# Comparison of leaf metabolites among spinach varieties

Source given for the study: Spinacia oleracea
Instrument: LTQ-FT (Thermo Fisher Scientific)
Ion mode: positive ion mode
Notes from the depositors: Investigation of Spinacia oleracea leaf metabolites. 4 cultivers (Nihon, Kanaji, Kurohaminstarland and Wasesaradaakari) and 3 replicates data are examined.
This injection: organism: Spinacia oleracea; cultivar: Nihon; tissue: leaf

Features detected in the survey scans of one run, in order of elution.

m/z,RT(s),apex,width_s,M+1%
611.299,303,5.9e3,25,-
378.028,308,3.9e4,41,-
810.936,308,3.8e4,29,-
415.449,308,2.3e4,12,-
188.020,308,1.9e4,27,-
610.267,308,1.8e4,27,39
189.018,308,1.7e4,22,-
311.995,308,1.2e4,31,-
117.590,308,6.2e3,17,-
810.971,308,5.6e3,25,-
405.467,308,4.7e3,13,-
376.031,310,5.1e4,69,-
309.998,310,3.7e4,70,-
540.934,310,9.8e3,21,83
1081.225,310,9.4e3,8,-
1119.726,313,1.2e4,59,-
269.811,313,1.1e4,60,-
380.040,313,1.0e4,72,-
236.179,313,5.0e3,13,-
405.210,315,1.9e4,62,-
548.269,315,1.5e4,44,-
405.461,315,1.3e4,51,-
539.627,315,1.3e4,31,-
1361.764,315,1.2e4,74,-
379.031,315,5.9e3,49,-
609.427,315,3.8e3,15,-
376.051,316,7.2e3,13,-
1116.056,318,8.7e3,19,-
834.409,318,5.7e3,22,-
548.269,320,9.6e3,14,-
117.590,320,6.5e3,12,-
304.637,322,1.5e4,25,-
829.892,322,1.2e4,60,-
625.277,322,8.5e3,29,-
609.225,322,4.9e3,16,-
539.622,324,1.1e4,60,-
811.940,324,6.9e3,26,-
985.317,326,5.0e3,15,-
376.042,328,4.6e4,8,-
304.637,328,1.2e4,19,-
610.266,330,1.6e4,20,-
380.040,330,7.5e3,62,-
562.838,332,1.1e4,37,-
611.299,332,6.2e3,18,-
553.930,334,1.6e4,28,-
405.460,336,1.1e4,18,-
641.271,336,9.8e3,46,-
1125.689,336,9.7e3,36,-
570.310,336,3.9e3,18,-
188.019,340,1.8e4,31,-
751.070,340,1.2e4,80,-
608.269,340,7.9e3,58,-
812.918,340,5.7e3,41,-
553.596,342,4.7e4,52,-
570.827,342,3.9e4,126,-
236.184,344,4.5e4,9,-
377.035,344,6.3e3,31,-
541.271,346,5.7e3,14,-
609.242,348,1.5e4,9,-
1081.224,348,9.2e3,21,-
1080.555,348,9.2e3,25,-
117.590,348,6.9e3,14,-
811.454,348,5.0e3,14,-
570.326,349,4.7e4,55,-
308.001,349,4.4e4,35,-
381.036,349,3.3e4,126,-
810.348,349,2.2e4,16,-
188.019,349,1.9e4,22,-
311.995,349,1.0e4,26,-
378.020,349,7.7e3,22,-
305.143,349,6.3e3,9,-
189.019,349,5.6e3,10,-
611.299,349,5.6e3,12,-
415.198,351,2.2e4,22,-
810.315,351,5.0e3,26,-
834.410,354,7.9e3,18,-
1120.731,354,5.4e3,8,-
814.990,354,4.8e3,18,-
570.815,354,4.5e3,20,-
415.449,356,1.5e4,16,-
309.004,356,6.4e3,14,-
541.282,360,3.6e4,60,-
359.752,360,8.6e3,26,-
1116.061,360,6.3e3,12,-
378.029,362,3.8e4,11,-
553.931,362,1.3e4,19,-
810.434,363,5.2e4,11,-
189.018,363,1.9e4,22,-
493.116,377,3.6e4,15,-
394.335,378,2.7e4,13,-
118.086,380,5.0e4,7,-
800.302,388,4.4e4,8,-
504.190,388,2.7e4,8,-
383.077,388,2.3e4,27,-
235.180,391,5.0e4,17,-
1369.467,391,3.4e4,16,88
363.068,391,2.2e4,12,-
811.270,391,1.8e4,10,-
204.086,393,4.8e4,15,-
505.176,393,4.0e4,22,-
342.139,393,3.9e4,12,-
1198.411,393,2.1e4,12,-
325.118,393,1.8e4,14,-
361.134,393,1.2e4,12,-
705.184,395,3.4e4,14,-
847.292,395,1.9e4,18,-
685.213,395,1.5e4,20,-
343.116,395,1.1e4,15,-
382.082,397,3.3e4,8,-
360.142,397,2.8e4,19,-
381.075,397,2.8e4,29,-
724.198,399,4.8e4,19,-
249.206,399,2.4e4,15,-
704.212,399,2.1e4,15,-
1386.495,399,1.9e4,17,-
885.248,402,2.3e4,10,-
875.271,402,1.6e4,10,-
864.318,403,3.8e4,14,-
242.087,403,3.6e4,5,-
287.119,403,3.4e4,8,-
380.032,403,3.2e4,25,-
287.162,403,1.3e4,14,-
376.042,403,8.3e3,15,-
493.117,405,3.5e4,12,-
495.114,405,3.3e4,14,-
204.087,405,3.0e4,17,-
266.232,405,2.8e4,9,-
1101.694,405,1.7e4,21,73
376.029,405,1.2e4,12,-
362.097,407,1.9e4,12,-
235.165,407,1.8e4,19,-
352.259,407,1.4e4,7,-
490.176,409,3.9e4,14,-
394.324,417,5.0e4,13,-
380.032,418,3.3e4,26,-
540.175,418,1.9e4,15,-
377.041,424,3.1e4,41,-
222.060,425,4.5e4,8,-
585.106,428,4.5e4,12,-
198.077,428,2.4e4,13,-
564.176,430,3.0e4,14,-
249.206,430,2.3e4,14,-
378.027,431,1.6e4,47,-
540.183,431,1.3e4,14,-
702.265,433,3.3e4,25,-
723.194,433,3.0e4,20,-
493.116,434,2.6e4,14,-
361.153,434,2.5e4,16,-
159.113,434,1.9e4,12,-
230.990,436,2.9e4,5,-
115.086,436,2.0e4,29,-
381.070,436,1.3e4,22,-
495.114,438,2.4e4,14,-
150.057,438,2.1e4,14,-
811.914,438,1.2e4,18,-
266.232,439,3.7e4,14,-
573.105,439,2.6e4,33,-
249.206,439,2.5e4,24,-
810.873,439,7.2e3,13,-
380.032,442,4.9e4,27,-
492.174,442,4.8e4,14,-
379.038,442,2.3e4,25,-
360.142,442,1.3e4,38,-
609.258,442,1.3e4,26,-
342.085,445,2.7e4,9,-
1102.697,445,1.8e4,9,-
266.232,446,2.8e4,6,-
198.185,446,1.2e4,11,-
575.091,449,1.6e4,8,-
376.030,449,1.5e4,57,-
195.087,451,9.3e3,9,-
765.122,453,1.8e4,41,-
615.034,455,4.5e4,19,-
807.060,455,2.7e4,20,-
308.021,455,2.3e4,13,-
609.263,455,1.5e4,22,-
234.061,455,1.5e4,14,-
596.060,455,1.4e4,13,-
224.185,455,1.2e4,34,-
407.030,455,1.1e4,14,-
266.232,457,4.4e4,11,-
404.034,457,3.3e4,19,-
599.057,457,2.6e4,20,-
500.048,459,2.9e4,17,-
575.092,459,2.3e4,14,-
394.304,459,2.0e4,17,-
671.106,459,1.2e4,17,-
236.184,460,2.1e4,41,-
479.079,460,1.8e4,31,-
377.041,464,3.4e4,19,-
810.900,464,1.2e4,17,-
188.019,464,9.0e3,26,-
381.079,465,4.2e4,12,-
266.232,465,4.1e4,12,-
906.427,465,1.7e4,22,-
198.185,465,1.6e4,21,-
957.149,465,8.4e3,11,-
616.037,465,7.9e3,11,-
650.136,467,1.0e4,15,-
376.043,467,9.9e3,17,-
294.263,469,1.0e4,19,-
234.061,469,9.6e3,15,-
195.087,469,9.5e3,25,-
557.029,471,9.5e3,18,-
906.928,472,1.5e4,15,-
379.038,474,2.2e4,32,-
380.032,476,3.9e4,12,-
249.206,476,2.6e4,8,-
609.262,476,1.2e4,22,-
381.079,479,3.5e4,27,-
294.263,479,1.3e4,12,-
266.232,483,4.1e4,14,-
394.312,483,1.1e4,27,-
223.433,483,6.1e3,13,-
236.183,486,1.9e4,7,-
981.471,488,9.0e3,18,-
810.898,490,1.1e4,8,-
204.086,490,1.1e4,49,-
294.264,492,1.2e4,8,-
304.641,492,7.6e3,105,-
266.232,493,3.8e4,9,-
249.206,493,2.2e4,17,-
159.113,493,1.1e4,31,-
379.038,496,2.3e4,18,-
266.232,499,3.9e4,5,-
377.041,499,2.9e4,46,-
810.934,499,5.6e3,22,-
609.263,501,1.3e4,34,-
195.087,501,1.0e4,70,-
1139.649,501,9.2e3,44,-
381.079,503,2.3e4,24,-
380.032,505,4.4e4,30,-
249.206,505,2.4e4,23,-
493.116,505,1.9e4,129,-
224.185,505,1.2e4,26,-
460.202,505,6.9e3,12,-
381.070,505,3.6e3,14,-
382.029,507,8.9e3,14,-
188.019,507,6.4e3,56,-
236.183,509,1.8e4,29,-
159.113,509,1.3e4,27,-
811.380,509,7.5e3,37,-
308.091,511,1.6e4,19,-
235.183,511,8.6e3,20,-
981.974,511,8.6e3,19,-
224.185,513,1.1e4,9,-
324.207,513,9.1e3,41,-
495.114,515,1.9e4,81,-
294.264,515,1.6e4,29,-
207.159,517,7.1e3,39,-
266.232,519,4.6e4,14,-
380.023,519,6.3e3,90,-
230.990,520,8.2e3,8,-
249.206,523,1.8e4,17,-
308.091,525,2.1e4,18,-
143.118,525,1.1e4,45,-
218.066,527,6.9e3,28,-
497.111,527,6.3e3,26,-
236.184,529,1.9e4,18,-
810.899,529,9.7e3,18,-
294.264,531,1.1e4,12,-
541.279,531,1.1e4,18,-
230.990,532,8.1e3,28,-
539.621,532,7.8e3,28,-
269.813,532,7.5e3,66,-
210.061,537,1.6e4,19,-
394.322,537,6.7e3,17,-
266.232,539,4.9e4,30,-
143.118,539,9.9e3,24,-
810.432,539,7.7e3,29,-
609.299,539,5.6e3,70,-
540.612,541,2.5e4,99,-
376.042,541,1.2e4,23,-
810.448,543,4.6e3,23,-
182.081,546,9.3e3,14,-
236.184,548,2.1e4,12,-
224.185,548,1.3e4,16,-
381.035,548,1.1e4,33,-
188.019,548,7.5e3,34,-
812.419,548,6.2e3,26,-
223.107,548,5.3e3,10,-
360.150,551,4.6e4,20,-
294.264,551,1.5e4,33,-
177.039,551,9.5e3,24,-
625.275,551,4.3e3,40,-
266.232,553,4.4e4,44,-
377.041,553,2.9e4,40,-
379.038,553,2.1e4,71,-
391.284,553,1.8e4,42,-
249.206,555,1.9e4,28,-
218.066,555,1.4e4,24,-
539.627,555,9.0e3,24,-
785.311,555,8.0e3,26,-
210.061,555,5.3e3,9,-
360.150,556,3.4e4,45,-
182.081,556,8.9e3,17,-
524.197,558,1.1e4,44,-
382.029,558,8.0e3,62,-
540.946,560,2.0e4,33,-
189.018,560,4.1e3,25,-
376.045,560,2.8e3,12,-
810.398,562,1.6e4,22,70
609.260,562,1.2e4,62,-
392.287,562,5.3e3,12,-
609.299,565,4.5e3,22,-
236.184,568,1.8e4,12,-
198.185,568,1.1e4,16,-
391.284,570,1.3e4,10,-
224.185,570,1.2e4,30,-
182.081,570,8.5e3,10,-
810.933,570,7.3e3,18,-
249.206,572,2.0e4,30,-
609.263,572,1.3e4,80,-
1139.648,572,1.2e4,16,-
381.079,572,7.4e3,18,-
236.184,574,1.8e4,30,-
294.264,574,1.5e4,16,-
405.208,574,4.5e3,20,-
380.032,576,4.3e4,98,-
378.041,576,8.2e3,16,-
553.260,576,8.0e3,22,-
726.358,576,6.5e3,10,-
102.091,580,4.6e3,40,-
204.086,580,4.6e3,33,-
394.316,582,8.6e3,21,-
207.159,582,8.0e3,16,-
551.351,584,9.1e3,42,-
1120.726,584,5.7e3,35,-
810.447,584,4.4e3,14,-
377.041,586,3.0e4,23,-
198.185,586,1.2e4,7,-
469.353,588,1.4e4,38,47
612.207,588,1.2e4,101,-
359.751,588,8.6e3,16,-
391.284,590,1.4e4,51,-
810.933,590,1.0e4,19,-
1140.654,590,8.6e3,7,-
324.207,590,8.2e3,32,-
143.118,593,1.1e4,43,-
610.262,593,4.9e3,35,-
394.325,596,8.2e3,16,-
223.107,598,1.1e4,14,-
249.206,600,2.1e4,24,-
818.912,600,7.5e3,23,-
182.081,601,1.6e4,13,-
143.118,601,1.1e4,25,-
380.022,601,7.5e3,13,-
198.185,603,1.2e4,26,-
195.087,603,8.6e3,23,-
404.034,606,5.0e4,6,-
615.034,606,4.5e4,9,-
230.990,606,4.2e4,8,-
807.061,606,3.5e4,8,-
599.057,606,3.2e4,8,-
308.021,606,2.8e4,8,-
423.017,606,2.4e4,8,-
236.184,606,1.7e4,23,-
210.058,606,1.6e4,8,-
266.232,607,2.7e4,11,-
376.042,607,1.2e4,39,-
906.427,607,1.1e4,22,136
540.192,611,3.5e4,9,-
395.144,612,2.8e4,7,-
236.184,612,1.6e4,7,-
224.185,612,1.3e4,51,-
182.081,614,1.9e4,20,-
249.206,614,1.6e4,26,-
204.086,614,7.7e3,30,-
811.917,616,1.8e4,52,-
102.091,616,5.6e3,24,-
810.432,619,8.6e3,14,-
493.116,620,1.3e4,33,-
360.150,620,1.2e4,41,-
812.418,620,7.6e3,16,-
380.038,620,3.7e3,16,-
223.107,622,1.5e4,42,-
332.134,624,2.3e4,8,-
810.399,625,1.6e4,33,-
394.329,625,1.1e4,24,-
304.640,625,8.5e3,51,-
195.087,625,8.1e3,14,-
249.206,627,1.6e4,18,-
173.128,627,9.5e3,8,-
236.184,630,1.6e4,23,-
198.185,631,1.1e4,19,-
266.234,633,4.4e3,13,-
173.128,635,2.9e4,13,-
607.264,635,8.0e3,9,-
324.207,637,1.0e4,25,-
377.041,639,2.4e4,8,-
269.813,639,9.4e3,13,-
380.032,640,4.0e4,15,21
266.232,640,3.5e4,23,-
224.185,640,8.5e3,13,-
610.210,640,8.1e3,34,-
182.081,643,1.9e4,21,-
1120.726,643,8.3e3,61,-
539.602,645,9.1e3,33,-
818.412,645,8.3e3,34,-
173.129,645,4.7e3,10,-
